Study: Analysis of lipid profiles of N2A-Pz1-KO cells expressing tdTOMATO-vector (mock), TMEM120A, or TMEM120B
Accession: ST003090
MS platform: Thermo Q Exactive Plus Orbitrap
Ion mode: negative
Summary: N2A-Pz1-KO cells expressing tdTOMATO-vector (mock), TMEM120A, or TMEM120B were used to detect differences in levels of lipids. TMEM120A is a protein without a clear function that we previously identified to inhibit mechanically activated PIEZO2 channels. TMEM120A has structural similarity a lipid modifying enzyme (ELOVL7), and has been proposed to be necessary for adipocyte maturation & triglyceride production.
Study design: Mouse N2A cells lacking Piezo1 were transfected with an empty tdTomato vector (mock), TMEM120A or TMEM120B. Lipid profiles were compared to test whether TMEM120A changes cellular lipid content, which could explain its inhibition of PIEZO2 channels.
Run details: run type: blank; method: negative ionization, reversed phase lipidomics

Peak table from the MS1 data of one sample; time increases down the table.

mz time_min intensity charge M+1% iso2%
426.9942 13.72 2.1e4 - - -
429.0536 13.72 4.5e4 - - -
818.5934 13.73 6.7e4 1 56 -
368.0418 13.73 5.2e4 - - -
492.4111 13.73 2.4e4 - - -
239.1289 13.74 4.8e4 - - -
348.0544 13.74 2.4e4 - - -
283.0797 13.74 2.1e4 - - -
454.3980 13.77 2.7e4 - - -
842.5950 13.77 2.0e4 - - -
319.2459 13.78 1.9e4 - - -
364.9786 13.79 3.3e4 - - -
716.5242 13.79 2.1e4 - - -
261.0415 13.79 4.3e4 - - -
239.1289 13.80 4.4e4 - - -
505.4234 13.80 2.6e4 - - -
453.3947 13.81 7.7e4 - - -
323.2201 13.81 1.9e4 - - -
435.3454 13.82 2.7e4 - - -
742.5396 13.82 2.4e4 - - -
213.0381 13.82 1.9e4 - - -
279.1634 13.83 2.0e4 - - -
424.4238 13.85 6.3e4 - - -
286.0390 13.85 5.9e4 - - -
429.0517 13.85 4.7e4 - - -
533.4206 13.85 3.1e4 1 37 -
269.1757 13.85 1.8e4 - - -
503.2057 13.85 1.7e4 - - -
474.4031 13.86 4.8e4 - - -
239.0947 13.86 2.1e4 - - -
729.5445 13.88 1.7e4 - - -
695.5047 13.90 4.8e4 1 53 -
667.4718 13.90 2.2e4 - - -
599.5192 13.91 3.8e4 - - -
766.5414 13.91 2.9e4 - - -
597.5479 13.91 2.3e4 - - -
571.4972 13.91 6.1e4 1 40 -
271.0198 13.92 4.2e4 - - -
261.0025 13.92 2.2e4 - - -
215.1652 13.93 1.8e4 - - -
647.3618 13.94 2.6e4 - - -
778.5989 13.94 1.9e4 - - -
657.5571 13.94 1.9e4 - - -
468.4136 13.94 1.9e4 - - -
489.3853 13.95 3.9e4 - - -
341.2695 13.95 2.0e4 - - -
387.0037 13.95 1.8e4 - - -
286.0390 13.96 5.6e4 - - -
573.4942 13.96 2.1e4 - - -
212.9472 13.98 2.6e4 - - -
844.6108 13.98 5.1e4 - - -
804.6140 13.98 2.6e4 - - -
257.1758 13.98 2.0e4 - - -
313.1914 13.98 1.8e4 - - -
550.3742 13.99 7.6e4 1 35 -
424.9971 13.99 5.0e4 - - -
467.4103 13.99 4.3e4 - - -
523.3555 14.00 2.6e4 - - -
788.9772 14.00 1.9e4 - - -
394.9756 14.01 1.9e4 - - -
269.1757 14.01 1.7e4 - - -
402.9904 14.01 1.7e4 - - -
292.0613 14.02 2.0e4 - - -
369.3645 14.03 3.4e4 - - -
667.5147 14.03 2.9e4 1 51 -
621.4736 14.03 2.5e4 1 65 -
421.4048 14.04 4.1e4 - - -
239.0955 14.04 2.8e4 - - -
607.9060 14.04 1.8e4 - - -
429.3755 14.04 4.5e4 - - -
519.1487 14.05 2.3e4 - - -
473.3824 14.05 2.1e4 - - -
363.2515 14.05 2.0e4 - - -
556.5390 14.06 3.6e4 - - -
845.6140 14.06 2.8e4 - - -
422.4081 14.06 1.9e4 - - -
531.3638 14.07 2.1e4 - - -
542.5228 14.07 1.8e4 - - -
463.3457 14.07 1.8e4 - - -
239.0942 14.08 2.3e4 - - -
517.0287 14.08 2.1e4 - - -
532.0477 14.08 2.0e4 - - -
580.3961 14.09 2.6e4 - - -
433.0448 14.09 2.1e4 - - -
541.5195 14.10 4.0e4 - - -
702.5450 14.10 2.1e4 - - -
273.9763 14.10 2.1e4 - - -
229.1808 14.10 1.8e4 - - -
531.4390 14.11 2.9e4 - - -
396.3925 14.11 1.8e4 - - -
436.4239 14.11 4.7e4 - - -
555.3841 14.11 4.0e4 - - -
239.0955 14.11 2.9e4 - - -
788.5467 14.11 1.8e4 - - -
744.5554 14.13 4.9e4 1 49 -
519.4390 14.13 2.4e4 - - -
610.9034 14.13 2.2e4 - - -
372.9879 14.13 1.9e4 - - -
434.3113 14.14 2.4e4 - - -
569.5149 14.14 1.9e4 - - -
340.2103 14.14 1.8e4 - - -
464.0148 14.15 2.2e4 - - -
289.9979 14.15 2.1e4 - - -
604.4577 14.15 1.9e4 - - -
579.3935 14.16 7.5e4 - - -
394.1748 14.16 2.3e4 - - -
655.9426 14.16 1.7e4 - - -
846.6268 14.17 5.0e4 1 45 -
513.4691 14.17 2.1e4 - - -
356.2804 14.17 3.3e4 - - -
647.5728 14.17 2.7e4 - - -
439.4428 14.17 2.0e4 - - -
257.2398 14.18 5.6e4 - - -
389.2695 14.18 1.9e4 - - -
557.4765 14.20 2.7e4 - - -
213.0768 14.20 2.1e4 - - -
556.4801 14.20 1.7e4 - - -
533.4546 14.21 6.1e4 1 41 -
323.1063 14.21 1.9e4 - - -
453.4584 14.22 3.9e4 - - -
383.0126 14.22 1.8e4 - - -
873.6447 14.23 2.6e4 - - -
258.9005 14.23 7.9e4 - - -
463.3766 14.23 4.2e4 - - -
350.0096 14.23 1.8e4 - - -
681.5323 14.24 2.6e4 - - -
230.8693 14.24 2.5e4 - - -
489.1900 14.24 2.4e4 - - -
275.0399 14.24 2.2e4 - - -
710.5666 14.24 2.0e4 - - -
487.0124 14.24 1.8e4 - - -
563.2575 14.25 2.0e4 - - -
387.0036 14.25 2.0e4 - - -
213.0152 14.25 1.8e4 - - -
257.2398 14.26 6.7e4 - - -
443.3910 14.26 2.2e4 - - -
534.0188 14.27 2.3e4 - - -
493.8659 14.28 2.0e4 - - -
547.4701 14.29 1.9e4 - - -
243.8993 14.29 1.8e4 - - -
627.5507 14.30 4.7e4 - - -
621.4886 14.30 2.2e4 - - -
605.9068 14.30 1.8e4 - - -
235.9791 14.30 1.8e4 - - -
286.0390 14.30 5.9e4 - - -
709.5632 14.30 3.2e4 - - -
694.9578 14.30 1.8e4 - - -
685.5900 14.31 3.1e4 1 45 -
583.2448 14.31 2.1e4 - - -
455.1870 14.31 1.8e4 - - -
221.0819 14.31 1.8e4 - - -
599.5284 14.32 6.4e4 1 51 40
723.5354 14.32 6.0e4 - - -
872.6417 14.32 4.9e4 - - -
695.5477 14.32 4.4e4 1 46 -
695.5047 14.32 3.1e4 - - -
269.1007 14.32 2.5e4 - - -
506.9999 14.33 2.9e4 - - -
429.0537 14.34 5.2e4 1 29 -
286.0389 14.34 5.1e4 - - -
255.1966 14.34 2.1e4 - - -
429.1538 14.34 1.9e4 - - -
408.1905 14.34 1.8e4 - - -
466.4707 14.35 7.5e4 1 24 -
511.0570 14.35 4.3e4 - - -
338.9369 14.35 2.2e4 - - -
651.9117 14.35 1.9e4 - - -
239.1289 14.36 4.9e4 - - -
724.5383 14.39 3.2e4 - - -
247.0201 14.40 1.8e4 - - -
283.1037 14.40 1.7e4 - - -
429.0519 14.42 6.3e4 1 19 -
225.0619 14.42 6.0e4 - - -
495.4415 14.42 3.7e4 1 45 -
481.0211 14.43 1.8e4 - - -
256.9341 14.43 2.0e4 - - -
368.9304 14.43 1.7e4 - - -
730.5758 14.44 2.3e4 - - -
389.2695 14.44 1.7e4 - - -
257.0145 14.45 2.2e4 - - -
408.1905 14.45 1.9e4 - - -
457.4066 14.46 2.9e4 - - -
723.5785 14.47 2.6e4 1 70 -
312.9087 14.47 2.0e4 - - -
307.9974 14.48 6.9e4 - - -
384.9970 14.48 3.1e4 - - -
324.1790 14.48 2.6e4 - - -
213.0380 14.48 1.8e4 - - -
392.9750 14.48 1.8e4 - - -
243.1236 14.49 1.7e4 - - -
286.0389 14.49 5.3e4 - - -
583.5667 14.49 4.4e4 - - -
477.3922 14.49 4.3e4 - - -
463.4517 14.52 4.5e4 1 50 -
611.5620 14.52 2.0e4 - - -
597.5822 14.53 7.9e4 1 47 -
260.9995 14.53 2.1e4 - - -
737.5941 14.54 6.5e4 1 57 -
573.4860 14.54 3.2e4 1 44 -
627.5204 14.54 2.8e4 - - -
597.5461 14.54 1.7e4 - - -
281.1427 14.54 1.7e4 - - -
487.0125 14.55 2.3e4 - - -
404.9843 14.56 2.1e4 - - -
561.4862 14.57 3.1e4 - - -
200.8588 14.58 7.1e4 - - -
576.5052 14.58 2.2e4 - - -
211.0588 14.58 1.9e4 - - -
239.1288 14.59 5.7e4 - - -
509.4570 14.59 2.6e4 - - -
529.4747 14.59 2.4e4 - - -
432.0286 14.59 2.4e4 - - -
299.1489 14.59 2.1e4 - - -
201.1496 14.59 1.8e4 - - -
368.9304 14.59 1.7e4 - - -
215.9216 14.60 6.2e4 - - -
316.0745 14.60 2.7e4 - - -
464.0149 14.60 2.1e4 - - -
241.0631 14.61 1.9e4 - - -
257.2397 14.62 7.0e4 - - -
225.0251 14.62 4.6e4 - - -
575.5018 14.62 4.1e4 - - -
430.0570 14.62 2.2e4 - - -
313.1913 14.62 2.1e4 - - -
209.0794 14.63 1.8e4 - - -
652.6075 14.65 6.4e4 - - -
627.5596 14.65 2.4e4 - - -
605.9068 14.65 2.2e4 - - -
751.5685 14.65 2.2e4 - - -
347.2771 14.65 1.8e4 - - -
654.5785 14.66 4.7e4 - - -
301.9115 14.66 2.6e4 - - -
340.9398 14.66 2.1e4 - - -
418.3252 14.67 1.7e4 - - -
279.1634 14.68 2.8e4 - - -
655.5824 14.68 2.7e4 - - -
242.0560 14.68 2.4e4 - - -
509.5208 14.68 2.0e4 - - -
213.0768 14.68 1.9e4 - - -
257.9472 14.68 1.7e4 - - -
227.1288 14.69 2.3e4 - - -
343.9084 14.69 2.3e4 - - -
622.4767 14.69 2.1e4 - - -
512.9849 14.69 2.0e4 - - -
202.9824 14.69 1.9e4 - - -
389.2694 14.69 1.8e4 - - -
239.2016 14.69 1.7e4 - - -
256.9340 14.69 1.7e4 - - -
432.3401 14.70 2.9e4 - - -
519.1486 14.70 2.1e4 - - -
249.1495 14.70 1.9e4 - - -
433.0447 14.70 1.9e4 - - -
429.0539 14.71 5.4e4 1 22 -
435.4204 14.71 2.7e4 - - -
341.2225 14.71 2.5e4 - - -
209.0794 14.71 2.1e4 - - -
589.5172 14.71 1.9e4 - - -
400.9526 14.72 2.3e4 - - -
229.9694 14.72 2.2e4 - - -
243.1964 14.72 2.1e4 - - -
327.1906 14.72 2.0e4 - - -
537.4881 14.72 2.0e4 - - -
705.9214 14.72 1.9e4 - - -
219.0274 14.72 1.8e4 - - -
224.0278 14.73 6.4e4 - - -
621.4735 14.73 3.9e4 - - -
293.1791 14.74 5.2e4 - - -
422.2133 14.74 2.4e4 - - -
245.9835 14.74 2.1e4 - - -
751.6116 14.74 2.0e4 - - -
523.3307 14.74 2.0e4 - - -
428.2861 14.74 1.9e4 - - -
652.9498 14.74 1.9e4 - - -
320.9014 14.74 1.8e4 - - -
301.1654 14.74 1.7e4 - - -
279.1270 14.75 3.0e4 - - -
565.5198 14.75 2.0e4 - - -
273.9761 14.75 1.8e4 - - -
432.0286 14.75 2.4e4 - - -
383.3164 14.75 2.3e4 - - -
283.2278 14.75 2.0e4 - - -
567.4361 14.76 4.2e4 1 39 -
239.9871 14.76 2.0e4 - - -
320.9466 14.76 1.9e4 - - -
450.2446 14.77 2.6e4 - - -
433.0444 14.77 2.3e4 - - -
234.1580 14.77 1.8e4 - - -
309.2797 14.77 1.8e4 - - -
200.9400 14.77 1.8e4 - - -
409.1663 14.78 2.3e4 - - -
319.2457 14.78 1.9e4 - - -
350.0254 14.78 1.9e4 - - -
365.0728 14.78 1.9e4 - - -
412.2854 14.79 6.4e4 1 35 -
213.1132 14.79 2.4e4 - - -
615.9280 14.79 2.0e4 - - -
493.8659 14.79 1.8e4 - - -
765.6270 14.80 5.0e4 - - -
566.4423 14.80 4.2e4 - - -
405.0096 14.80 3.5e4 - - -
469.2024 14.80 2.3e4 - - -
481.0212 14.80 2.1e4 - - -
242.0822 14.80 1.8e4 - - -
241.9829 14.80 1.7e4 - - -
610.9035 14.81 2.2e4 - - -
223.1339 14.81 2.1e4 - - -
355.1113 14.81 1.9e4 - - -
505.4231 14.81 1.8e4 - - -
464.0150 14.81 1.8e4 - - -
655.5514 14.81 5.8e4 1 45 -
494.9688 14.81 3.7e4 - - -
243.1600 14.81 2.3e4 - - -
213.0153 14.81 1.9e4 - - -
466.3103 14.81 1.8e4 - - -
309.1736 14.81 1.8e4 - - -
243.1236 14.81 1.8e4 - - -
341.2694 14.82 2.6e4 - - -
418.9739 14.82 1.9e4 - - -
286.2022 14.82 1.9e4 - - -
242.0560 14.82 1.7e4 - - -
505.4984 14.83 6.3e4 1 31 -
625.6140 14.83 4.6e4 1 52 -
218.9311 14.83 2.5e4 - - -
450.4395 14.83 2.3e4 - - -
509.9743 14.83 2.1e4 - - -
359.1836 14.83 1.9e4 - - -
434.8647 14.83 1.7e4 - - -
449.4360 14.84 4.1e4 - - -
397.3320 14.84 2.6e4 - - -
348.2752 14.84 2.1e4 - - -
227.0925 14.84 2.1e4 - - -
299.0437 14.85 2.8e4 - - -
318.2535 14.85 1.9e4 - - -
321.2102 14.85 1.9e4 - - -
239.0955 14.86 3.8e4 - - -
312.9088 14.86 1.9e4 - - -
428.2861 14.86 1.9e4 - - -
580.3955 14.86 1.8e4 - - -
281.1427 14.86 1.8e4 - - -
626.5476 14.86 1.7e4 - - -
265.9468 14.87 2.2e4 - - -
609.4500 14.87 2.2e4 - - -
392.9749 14.87 2.1e4 - - -
480.3255 14.87 1.8e4 - - -
408.1904 14.87 1.7e4 - - -
520.5175 14.87 5.2e4 - - -
393.2675 14.87 4.2e4 - - -
529.2727 14.87 2.5e4 - - -
603.5328 14.87 2.0e4 - - -
256.9781 14.87 1.8e4 - - -
766.6304 14.88 3.0e4 - - -
397.1583 14.88 2.8e4 - - -
313.2382 14.88 2.6e4 - - -
341.9114 14.88 2.3e4 - - -
323.2201 14.88 2.0e4 - - -
507.0000 14.88 1.8e4 - - -
259.9084 14.89 2.1e4 - - -
299.1489 14.89 2.0e4 - - -
429.0538 14.90 4.3e4 - - -
373.0099 14.90 2.0e4 - - -
213.0380 14.90 1.8e4 - - -
214.1893 14.90 1.7e4 - - -
617.5490 14.91 4.3e4 1 40 -
537.5518 14.92 5.3e4 - - -
571.5223 14.92 3.8e4 - - -
653.6091 14.92 3.0e4 - - -
387.9556 14.92 1.9e4 - - -
257.9472 14.93 2.7e4 - - -
218.9311 14.93 2.0e4 - - -
605.4779 14.93 1.9e4 - - -
344.0902 14.93 1.9e4 - - -
598.5410 14.93 1.8e4 - - -
389.2694 14.93 1.7e4 - - -
269.0881 14.94 3.1e4 - - -
321.8137 14.94 1.7e4 - - -
420.2423 14.94 1.8e4 - - -
431.0324 14.96 2.2e4 - - -
207.0122 14.96 2.0e4 - - -
269.1394 14.96 1.8e4 - - -
206.9423 14.97 2.5e4 - - -
283.1551 14.97 2.2e4 - - -
402.9904 14.97 2.0e4 - - -
694.9575 14.97 2.0e4 - - -
705.9215 14.97 2.0e4 - - -
261.0025 14.97 1.9e4 - - -
259.0640 14.97 1.8e4 - - -
372.0649 14.97 1.8e4 - - -
320.9014 14.98 2.4e4 - - -
351.2513 14.99 2.5e4 - - -
501.2417 14.99 1.9e4 - - -
438.4395 15.00 3.9e4 - - -
793.6580 15.00 3.7e4 - - -
301.1655 15.00 1.7e4 - - -
301.9114 15.00 3.1e4 - - -
387.0035 15.00 1.8e4 - - -
216.9340 15.01 5.7e4 - - -
463.4516 15.01 2.2e4 - - -
273.0979 15.01 2.0e4 - - -
429.0540 15.02 3.8e4 - - -
243.1236 15.02 1.9e4 - - -
